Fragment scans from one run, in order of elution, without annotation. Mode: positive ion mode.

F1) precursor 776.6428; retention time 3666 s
Mass,RA
184.020,100
185.011,22
186.012,7
652.738,96
733.712,3

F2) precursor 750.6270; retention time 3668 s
Mass,RA
125.000,2
146.982,3
184.073,100
185.077,25
186.078,10
294.315,2
626.584,20

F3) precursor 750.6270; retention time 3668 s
Mass,RA
183.970,100
184.971,26
185.986,8
626.653,17

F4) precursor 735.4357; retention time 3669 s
Mass,RA
183.989,46
185.051,4
307.286,2
321.984,26
361.348,36
379.348,100
589.558,15
591.632,3
592.646,11
593.650,41
594.632,24
611.565,27
615.625,3
637.592,7
716.633,4
717.773,10
718.449,28

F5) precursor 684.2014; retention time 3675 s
Mass,RA
147.066,8
149.045,29
167.056,3
207.033,9
209.012,2
221.085,45
223.064,6
225.043,26
239.095,14
266.999,10
281.051,18
285.010,17
295.103,3
299.062,12
324.987,2
341.018,100
342.019,6
355.071,64
356.071,4
359.029,69
360.029,3
400.985,16
415.037,3
418.996,5
429.089,39
430.090,3
475.004,7
489.057,2

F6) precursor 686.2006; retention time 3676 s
Mass,RA
147.066,17
149.045,48
151.042,9
207.032,14
221.084,59
222.085,17
223.080,25
225.043,36
226.043,9
227.039,11
239.095,19
266.999,12
268.997,7
281.051,22
282.052,7
283.048,11
285.010,19
287.006,14
299.061,13
301.059,8
341.017,100
342.018,53
343.015,98
355.070,54
356.070,31
357.067,65
359.029,66
360.029,33
361.026,66
400.983,10
402.984,19
420.994,6
429.088,19
430.089,18
431.086,47
477.003,10

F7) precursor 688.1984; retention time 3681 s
Mass,RA
147.066,8
149.045,40
151.041,15
207.032,9
221.084,37
222.085,18
223.080,32
225.044,25
226.043,10
227.039,21
239.095,9
241.091,11
283.048,14
286.010,8
287.006,11
301.058,10
341.017,28
342.018,31
343.015,100
344.015,38
345.013,41
355.070,17
356.071,20
357.067,57
358.067,25
359.035,26
359.057,26
360.029,25
361.026,70
362.026,29
363.024,30
402.981,13
404.979,9
431.087,33
432.087,16
433.086,26

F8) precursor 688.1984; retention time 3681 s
Mass,RA
223.107,2
341.147,6
342.108,7
343.074,16
344.132,7
345.081,7
355.237,7
356.169,6
357.146,20
358.109,10
359.067,13
361.138,2
429.143,15
430.146,26
431.148,100
432.145,65
433.144,88
447.249,3
449.192,3
655.278,4
670.888,3
671.713,6

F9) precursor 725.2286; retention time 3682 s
Mass,RA
361.272,19
362.420,6
364.293,100
365.301,31
386.335,4
578.658,3
579.699,2
584.340,3
600.572,15
601.614,6
627.627,13
653.996,2
666.716,15
667.611,3
681.585,28
682.628,12
689.655,3
696.930,3
706.746,9
707.617,21

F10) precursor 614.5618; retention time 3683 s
Mass,RA
123.054,4
238.041,4
264.267,11
283.265,5
426.357,4
494.759,4
498.693,4
579.533,9
614.563,100

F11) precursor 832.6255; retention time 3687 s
Mass,RA
387.340,30
446.413,100
447.152,3
472.404,5
633.698,2
691.706,5
814.689,13

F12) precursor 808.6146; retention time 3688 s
Mass,RA
121.101,2
146.982,19
184.073,100
185.076,3
250.253,4
262.253,29
264.268,8
280.263,3
322.349,3
323.351,3
361.274,3
362.278,5
363.280,2
387.289,20
388.292,33
389.296,16
420.325,4
421.327,6
422.330,2
603.522,6
603.599,2
616.598,3
625.515,26
628.602,16
630.614,3
646.612,3
667.604,4
749.532,15

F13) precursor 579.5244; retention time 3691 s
Mass,RA
122.978,4
134.996,6
136.029,3
137.027,5
138.081,3
149.006,5
150.082,3
151.030,5
163.092,3
165.088,3
166.146,3
237.178,3
239.185,26
240.186,19
247.192,10
248.280,12
265.234,47
266.230,48
267.307,7
293.327,3
294.696,3
295.322,92
296.278,20
309.336,100
310.290,23
313.316,36
314.355,10
321.276,7
322.287,13
323.341,7
327.360,34
351.241,4
504.679,8
505.527,3
560.647,8
561.617,24

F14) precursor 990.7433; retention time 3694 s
Mass,RA
308.344,11
310.315,6
316.349,5
354.185,8
382.224,5
397.224,5
406.281,13
407.189,6
463.396,13
504.273,7
549.794,14
566.875,6
603.643,5
606.520,7
630.765,20
634.677,7
648.725,88
711.642,13
734.612,4
774.538,5
794.880,7
795.540,4
796.699,23
808.800,4
810.836,84
814.646,5
824.953,6
828.863,10
839.667,7
850.754,10
867.612,14
873.712,4
931.570,10
955.870,13
972.895,100
973.890,9

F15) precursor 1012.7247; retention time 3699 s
Mass,RA
850.674,11
851.678,1
1012.727,100

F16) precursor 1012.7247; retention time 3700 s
Mass,RA
850.782,100
851.775,16

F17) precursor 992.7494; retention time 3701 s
Mass,RA
305.025,23
389.190,17
428.329,19
573.576,14
591.797,13
603.987,19
608.673,13
631.772,25
635.838,20
637.841,20
640.714,14
649.605,57
650.255,17
655.506,14
659.817,13
666.511,15
668.979,18
675.634,21
693.435,25
708.146,20
735.111,46
743.020,21
746.707,24
752.417,45
784.965,16
797.057,22
804.697,14
810.867,64
823.076,15
853.039,16
891.732,13
930.843,22
932.674,21
933.681,47
975.075,100
975.833,97

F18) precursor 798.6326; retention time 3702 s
Mass,RA
146.982,7
184.073,100
252.269,3
264.269,17
265.272,13
592.575,8
593.578,3
614.557,4
617.606,7
618.611,5
619.622,2
737.547,2
738.549,29
739.552,12
798.631,7

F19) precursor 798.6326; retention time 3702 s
Mass,RA
184.048,15
605.788,3
616.833,10
617.780,52
618.758,17
619.786,5
634.784,4
635.770,23
636.760,7
737.818,10
738.706,100
739.633,31
754.680,3

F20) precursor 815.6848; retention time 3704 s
Mass,RA
184.016,100
184.993,27
186.065,7
630.755,7
717.592,3
756.688,2
797.768,24

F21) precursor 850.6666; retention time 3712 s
Mass,RA
183.975,100
651.668,6
667.672,6
708.683,3
709.654,36
790.672,6
791.625,16

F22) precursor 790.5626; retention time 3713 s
Mass,RA
183.991,87
184.989,11
185.995,2
605.643,100
731.621,2
771.772,2

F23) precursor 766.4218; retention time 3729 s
Mass,RA
95.085,4
97.065,2
97.101,2
109.101,3
120.966,14
121.101,4
125.000,2
135.117,3
145.997,2
146.982,13
149.132,2
164.008,19
184.073,100
185.077,6
186.077,3
279.268,5
293.283,3
294.315,7
295.319,5
307.301,3
321.316,5
322.347,2
323.352,3
327.173,3
441.237,3
603.574,6
625.558,4
668.475,18
707.496,7
723.530,18

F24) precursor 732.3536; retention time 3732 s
Mass,RA
184.073,100
732.354,49

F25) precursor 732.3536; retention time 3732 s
Mass,RA
184.034,100
341.411,5
364.377,3
365.428,4
392.408,20
393.371,21
394.435,10
591.681,82
676.389,4
713.936,5
714.821,13

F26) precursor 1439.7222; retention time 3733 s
Mass,RA
309.355,23
371.740,55
373.446,22
477.476,7
572.636,25
709.684,40
737.853,61
748.723,26
764.639,24
785.860,17
795.566,33
796.720,20
797.645,38
799.721,34
804.827,58
817.803,49
821.544,29
828.196,65
833.603,80
835.730,100
843.724,56
849.710,21
864.782,15
876.830,17
939.192,52
1000.515,33
1073.974,48
1084.205,43
1126.882,30
1153.198,94
1337.566,25
1378.512,66
1421.060,48
1422.686,81

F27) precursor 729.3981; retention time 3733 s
Mass,RA
151.153,6
181.225,8
208.165,6
273.190,9
333.361,11
337.298,7
340.820,7
342.083,16
344.271,11
351.384,43
354.372,6
355.331,22
364.385,11
368.838,5
390.301,43
391.291,18
392.347,31
393.336,10
449.506,5
455.517,7
497.369,7
545.423,6
573.518,5
588.784,8
605.491,10
606.842,6
611.663,7
641.600,11
669.344,29
669.973,7
670.594,6
685.789,12
686.497,6
697.852,6
711.656,100
712.471,83

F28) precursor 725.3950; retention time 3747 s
Mass,RA
333.356,30
340.004,33
350.127,4
351.355,100
364.406,5
365.391,4
666.662,5
682.711,2
706.741,5
707.856,15
708.529,37

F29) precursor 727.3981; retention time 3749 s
Mass,RA
271.336,11
330.289,11
333.404,12
334.247,14
340.085,27
341.149,19
342.065,41
351.351,100
352.428,61
364.397,30
365.350,22
366.314,7
368.723,6
383.378,5
391.346,10
433.277,5
437.524,6
453.455,7
484.377,8
552.598,15
583.494,5
586.483,20
590.827,7
604.788,9
606.184,11
629.692,7
667.751,18
668.713,43
669.803,14
671.497,5
683.578,12
684.669,19
692.880,5
708.878,9
709.795,79
710.521,80

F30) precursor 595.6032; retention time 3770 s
Mass,RA
310.373,100
311.347,51
312.329,8
327.381,16
328.381,27
329.383,11
576.726,5
577.700,12

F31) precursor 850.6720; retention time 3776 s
Mass,RA
184.074,15
850.674,100

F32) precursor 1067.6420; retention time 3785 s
Mass,RA
787.331,15
843.393,72
899.456,93
955.518,100
1011.580,19

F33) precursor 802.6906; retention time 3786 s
Mass,RA
125.000,7
167.980,8
184.073,100
185.077,12
185.990,3
759.527,5

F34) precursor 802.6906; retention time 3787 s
Mass,RA
183.962,100
184.963,12
661.629,4
759.584,5
783.734,5
784.729,9

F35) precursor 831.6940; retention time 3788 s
Mass,RA
125.000,4
184.073,100
185.077,11
350.378,2
385.274,11
448.355,3

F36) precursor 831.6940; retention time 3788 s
Mass,RA
184.021,22
184.966,3
385.344,25
448.440,100
633.698,2
691.734,3
773.748,2
789.720,7
814.757,21

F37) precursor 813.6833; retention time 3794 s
Mass,RA
183.999,100
207.955,5
605.711,2
606.725,4
627.633,3
628.635,24
629.672,3
630.779,3
631.741,3
632.835,8
633.888,3
650.769,5
671.747,3
672.816,5
689.688,5
714.649,2
715.726,5
725.653,3
726.657,3
752.713,4
753.712,45
754.710,17
795.843,25

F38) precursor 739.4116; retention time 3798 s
Mass,RA
339.996,26
347.347,32
363.898,2
365.335,100
365.990,3
442.295,2
470.418,4
592.596,9
614.613,9
615.687,3
618.671,14
619.659,14
640.660,16
641.699,9
679.721,3
720.309,3
721.601,11
722.410,33

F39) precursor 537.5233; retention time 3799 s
Mass,RA
99.051,11
113.068,8
123.034,7
125.046,3
127.047,14
137.041,5
141.042,20
151.046,6
155.091,21
165.120,4
169.084,21
183.110,10
193.236,2
207.109,3
221.141,3
225.193,41
239.163,19
257.303,9
263.259,34
281.218,100
282.228,2
297.268,40
299.299,3
351.385,5
379.415,5
396.464,2
504.128,3
519.492,13
520.215,6

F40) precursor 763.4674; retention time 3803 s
Mass,RA
95.085,6
97.101,4
109.101,4
111.117,2
123.117,3
125.000,3
184.073,100
185.077,14
186.077,4
322.014,9

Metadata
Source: Homo sapiens
Instrument: LTQ Orbitrap Velos
Sample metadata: material: Calu-3 2B4 cells; time: 3 hours; treatment: icMERS-CoV infection; method: lipidomics, positive mode
Study: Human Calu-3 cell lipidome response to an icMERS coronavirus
